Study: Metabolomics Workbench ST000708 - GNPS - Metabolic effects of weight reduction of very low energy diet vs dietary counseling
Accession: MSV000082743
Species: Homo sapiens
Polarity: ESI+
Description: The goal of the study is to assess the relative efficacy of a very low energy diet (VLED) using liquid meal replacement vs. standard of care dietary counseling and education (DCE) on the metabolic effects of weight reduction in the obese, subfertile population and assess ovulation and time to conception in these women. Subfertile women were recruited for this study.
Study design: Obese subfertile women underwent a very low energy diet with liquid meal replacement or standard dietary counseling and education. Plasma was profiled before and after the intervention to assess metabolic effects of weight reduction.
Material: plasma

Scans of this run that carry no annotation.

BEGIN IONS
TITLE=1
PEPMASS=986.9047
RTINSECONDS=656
100.112 18
600.516 19
605.535 11
686.605 21
687.594 27
701.543 33
729.572 15
926.759 21
969.871 25
986.893 999
END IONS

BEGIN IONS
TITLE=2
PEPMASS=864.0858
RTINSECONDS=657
563.538 313
564.540 660
577.517 110
578.517 216
589.552 422
590.555 999
604.532 29
605.537 27
606.538 26
846.791 245
END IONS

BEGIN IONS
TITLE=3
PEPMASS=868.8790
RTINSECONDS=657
253.251 12
254.255 10
579.532 327
580.535 918
581.538 999
866.042 21
END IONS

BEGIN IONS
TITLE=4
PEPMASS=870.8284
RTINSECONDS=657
579.538 52
580.534 294
581.534 865
582.542 999
583.545 606
868.763 26
END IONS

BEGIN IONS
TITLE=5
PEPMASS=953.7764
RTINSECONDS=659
601.509 19
622.293 28
846.536 48
852.795 15
868.782 383
868.841 17
871.770 926
893.731 12
917.762 13
953.765 999
END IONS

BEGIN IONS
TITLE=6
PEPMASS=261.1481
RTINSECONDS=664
98.976 999
99.981 268
140.960 143
159.032 235
159.047 131
159.998 173
160.036 218
201.015 177
201.063 365
244.096 194
END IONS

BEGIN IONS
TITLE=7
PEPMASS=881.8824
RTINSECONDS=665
524.469 11
551.499 27
552.505 52
579.533 528
580.536 999
594.548 25
607.564 234
608.567 469
636.596 23
END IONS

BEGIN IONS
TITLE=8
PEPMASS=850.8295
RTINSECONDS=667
537.529 44
547.344 39
551.538 374
563.530 85
565.546 79
577.556 999
591.529 35
591.565 112
815.673 36
833.796 133
END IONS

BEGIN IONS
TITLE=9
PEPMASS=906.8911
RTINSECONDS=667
521.451 20
549.487 48
577.519 192
579.531 54
605.548 999
607.564 626
633.581 220
635.590 62
661.611 38
903.944 23
END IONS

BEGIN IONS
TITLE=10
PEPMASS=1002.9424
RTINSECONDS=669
88.112 490
100.110 101
900.809 156
917.771 431
920.810 999
964.789 226
964.826 129
964.858 161
984.913 131
984.980 261
END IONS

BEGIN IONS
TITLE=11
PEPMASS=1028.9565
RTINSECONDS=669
88.113 68
634.929 63
635.940 22
636.948 56
762.026 17
870.821 35
943.794 61
946.826 120
946.863 28
1028.955 999
END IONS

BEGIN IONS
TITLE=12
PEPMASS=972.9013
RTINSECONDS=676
575.492 47
601.514 945
603.532 94
671.600 92
673.611 999
675.623 913
699.611 109
701.633 55
954.936 46
955.876 109
END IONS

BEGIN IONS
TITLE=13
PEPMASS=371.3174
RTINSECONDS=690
88.114 407
111.043 367
129.053 999
147.061 237
224.052 219
250.979 232
268.265 500
270.170 201
354.262 690
355.055 253
END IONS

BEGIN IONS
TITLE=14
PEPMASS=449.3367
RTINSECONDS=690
59.063 690
102.124 20
287.279 44
344.976 12
366.175 37
406.177 13
449.334 999
END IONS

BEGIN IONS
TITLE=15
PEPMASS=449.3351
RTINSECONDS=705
59.063 447
102.128 12
350.342 6
367.146 10
449.339 999
END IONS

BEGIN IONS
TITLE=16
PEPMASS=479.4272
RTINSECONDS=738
88.113 999
89.116 230
413.266 12
END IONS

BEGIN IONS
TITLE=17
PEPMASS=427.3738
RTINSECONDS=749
88.113 111
139.110 167
185.118 753
262.979 153
297.245 91
315.248 105
344.980 120
345.229 88
410.273 96
427.378 999
END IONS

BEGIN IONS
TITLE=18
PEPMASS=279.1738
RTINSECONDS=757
54.988 26
98.976 999
149.022 364
158.011 19
158.996 374
159.032 652
201.045 148
205.085 33
219.053 167
219.089 170
END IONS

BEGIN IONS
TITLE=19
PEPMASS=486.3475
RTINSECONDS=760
59.064 17
88.113 367
486.355 999
END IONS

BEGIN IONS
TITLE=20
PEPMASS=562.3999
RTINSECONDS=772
88.113 294
102.128 6
413.270 13
504.194 28
562.399 999
END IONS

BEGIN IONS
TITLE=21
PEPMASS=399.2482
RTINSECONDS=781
88.112 46
180.976 34
199.072 105
256.963 355
279.058 69
299.162 138
338.966 999
339.148 47
381.316 87
399.252 631
END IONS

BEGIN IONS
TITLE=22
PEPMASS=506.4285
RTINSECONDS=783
88.113 223
102.127 38
116.143 999
END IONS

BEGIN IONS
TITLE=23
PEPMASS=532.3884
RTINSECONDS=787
115.022 41
143.015 274
161.026 27
233.189 27
277.215 39
329.214 370
403.228 66
515.357 167
515.411 999
532.382 664
END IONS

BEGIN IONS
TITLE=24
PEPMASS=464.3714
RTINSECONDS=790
74.098 732
88.113 115
207.027 36
223.060 80
341.013 84
343.015 203
429.085 120
431.086 172
447.116 341
464.375 999
END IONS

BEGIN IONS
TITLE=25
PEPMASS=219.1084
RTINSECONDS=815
54.988 70
71.953 22
98.976 999
158.996 146
159.032 310
200.926 12
203.141 16
END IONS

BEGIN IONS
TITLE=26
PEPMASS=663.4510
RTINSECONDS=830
88.114 20
102.128 54
383.136 27
439.199 85
495.264 284
551.330 243
562.399 139
576.418 228
607.386 329
663.447 999
END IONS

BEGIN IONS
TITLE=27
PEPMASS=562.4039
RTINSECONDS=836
88.112 245
327.240 14
414.287 15
474.075 22
482.416 17
502.109 17
502.141 17
503.237 23
518.200 23
562.400 999
END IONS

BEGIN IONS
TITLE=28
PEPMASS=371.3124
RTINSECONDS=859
59.062 180
88.113 125
111.043 218
129.054 537
259.189 89
266.998 202
268.268 120
354.176 138
355.068 242
371.314 999
END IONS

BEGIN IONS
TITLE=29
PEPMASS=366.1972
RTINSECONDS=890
88.113 531
181.062 33
201.046 115
223.108 109
263.021 38
279.094 999
282.188 47
324.184 35
331.948 34
366.200 381
END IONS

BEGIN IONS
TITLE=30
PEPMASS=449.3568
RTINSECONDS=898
59.063 999
END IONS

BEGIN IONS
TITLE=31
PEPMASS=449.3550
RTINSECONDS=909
59.063 999
102.129 14
END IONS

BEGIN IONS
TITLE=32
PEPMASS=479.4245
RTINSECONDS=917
88.113 999
89.116 230
413.262 15
END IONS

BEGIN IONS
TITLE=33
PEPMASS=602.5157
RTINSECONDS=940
88.113 500
212.117 117
525.210 55
602.515 999
END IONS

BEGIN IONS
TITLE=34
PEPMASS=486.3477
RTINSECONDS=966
88.113 338
102.132 20
426.048 51
486.352 999
END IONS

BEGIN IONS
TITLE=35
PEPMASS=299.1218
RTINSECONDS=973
96.951 188
130.938 999
135.002 68
153.011 75
180.976 205
186.999 990
238.935 118
238.979 70
243.062 454
299.123 348
END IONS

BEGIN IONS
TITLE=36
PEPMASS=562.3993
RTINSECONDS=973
88.113 340
102.125 8
413.272 29
502.134 14
504.203 18
562.397 999
END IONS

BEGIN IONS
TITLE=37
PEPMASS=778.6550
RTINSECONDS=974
193.013 56
221.045 151
473.330 265
491.337 42
713.572 56
725.607 77
743.620 999
760.635 37
761.625 89
778.655 843
END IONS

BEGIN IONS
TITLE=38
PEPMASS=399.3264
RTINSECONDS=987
173.094 43
180.979 46
199.073 89
256.965 334
279.056 81
299.160 158
338.967 999
339.147 45
381.314 103
399.321 933
END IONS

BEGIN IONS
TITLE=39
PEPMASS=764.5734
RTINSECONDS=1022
88.113 11
102.129 114
413.262 17
413.282 7
579.534 150
617.165 26
764.568 999
END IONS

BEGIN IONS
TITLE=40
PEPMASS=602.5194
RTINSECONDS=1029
88.113 566
212.115 97
212.140 19
312.972 30
525.215 39
537.254 50
602.518 999
END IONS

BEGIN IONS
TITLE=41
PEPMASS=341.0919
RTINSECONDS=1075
152.060 54
158.904 272
218.957 146
220.943 65
228.094 47
229.038 62
236.937 45
251.049 38
280.930 73
341.091 999
END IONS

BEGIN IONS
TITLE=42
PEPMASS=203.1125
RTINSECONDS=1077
82.999 999
101.009 709
101.949 50
102.092 86
111.006 57
128.952 42
143.020 164
143.055 815
161.066 35
203.111 280
END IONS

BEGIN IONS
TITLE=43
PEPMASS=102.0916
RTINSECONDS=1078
58.068 16
60.047 999
60.084 85
74.099 19
102.093 718
END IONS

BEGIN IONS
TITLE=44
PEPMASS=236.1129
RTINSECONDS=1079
98.975 90
98.981 59
113.061 143
134.033 46
158.015 174
159.064 999
194.141 83
219.077 175
219.120 53
236.109 610
END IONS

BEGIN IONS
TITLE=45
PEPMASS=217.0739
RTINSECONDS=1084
54.990 73
71.952 39
98.976 999
114.918 157
155.068 64
157.016 406
158.015 51
158.993 42
173.076 42
199.082 57
END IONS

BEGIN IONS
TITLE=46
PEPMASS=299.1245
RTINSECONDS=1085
96.951 161
98.975 79
130.939 973
153.010 121
180.975 101
187.001 999
216.948 234
238.910 72
243.063 362
299.127 571
END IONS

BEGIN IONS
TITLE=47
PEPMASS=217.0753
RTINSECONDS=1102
54.987 72
71.953 28
98.976 999
111.046 31
114.917 137
155.069 49
157.016 392
158.013 38
158.942 48
174.940 38
END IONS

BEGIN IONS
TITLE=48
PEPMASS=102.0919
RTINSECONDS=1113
58.068 19
60.047 999
60.084 117
74.100 16
102.093 581
END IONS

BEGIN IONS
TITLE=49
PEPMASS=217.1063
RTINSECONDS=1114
54.988 49
98.975 999
98.990 198
111.047 158
114.917 445
151.130 123
157.015 720
158.008 63
173.074 175
217.103 294
END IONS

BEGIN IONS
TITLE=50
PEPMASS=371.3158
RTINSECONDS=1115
59.062 313
111.042 532
129.054 999
147.061 296
222.995 292
259.194 315
310.999 603
353.257 367
354.337 368
355.042 184
END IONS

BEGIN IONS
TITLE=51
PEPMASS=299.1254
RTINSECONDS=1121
96.952 126
130.939 990
153.010 83
180.977 59
187.000 999
239.124 53
240.984 87
243.064 390
280.920 68
299.125 687
END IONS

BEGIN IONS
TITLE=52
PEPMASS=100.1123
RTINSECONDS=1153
53.042 37
54.891 13
55.057 962
58.069 44
83.087 790
100.114 999
END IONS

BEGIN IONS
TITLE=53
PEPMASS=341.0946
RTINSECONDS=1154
152.055 102
194.921 79
210.873 68
221.020 94
229.041 142
236.936 170
280.927 142
280.987 59
296.864 85
341.092 999
END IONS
